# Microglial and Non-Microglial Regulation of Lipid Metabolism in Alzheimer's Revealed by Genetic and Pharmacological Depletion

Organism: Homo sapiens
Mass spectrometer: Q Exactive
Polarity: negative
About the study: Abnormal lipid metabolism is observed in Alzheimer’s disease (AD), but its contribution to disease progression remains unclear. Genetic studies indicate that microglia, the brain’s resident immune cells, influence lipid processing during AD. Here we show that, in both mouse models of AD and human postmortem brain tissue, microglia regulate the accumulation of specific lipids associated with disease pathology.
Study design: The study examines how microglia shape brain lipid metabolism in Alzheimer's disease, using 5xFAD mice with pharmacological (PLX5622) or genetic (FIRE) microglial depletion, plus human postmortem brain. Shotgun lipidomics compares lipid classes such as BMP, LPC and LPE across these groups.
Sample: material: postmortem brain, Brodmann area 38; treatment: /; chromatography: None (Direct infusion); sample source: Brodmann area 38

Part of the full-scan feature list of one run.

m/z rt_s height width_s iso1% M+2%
716.517 228 3.4e5 5 46 -
797.044 228 3.2e5 3 73 -
675.441 228 3.0e5 3 61 -
728.554 228 2.5e5 2 57 -
587.912 228 2.3e5 3 78 -
812.573 228 1.9e5 3 - -
701.506 231 2.5e5 8 - -
743.536 231 1.9e5 6 - -
835.483 231 2.0e5 6 - -
678.459 231 1.6e5 7 - -
841.570 232 3.2e5 7 - -
678.397 233 1.7e5 12 - -
841.569 234 2.4e5 3 - -
753.488 238 3.5e5 3 - -
797.044 238 3.0e5 3 - -
744.548 239 2.9e5 4 - -
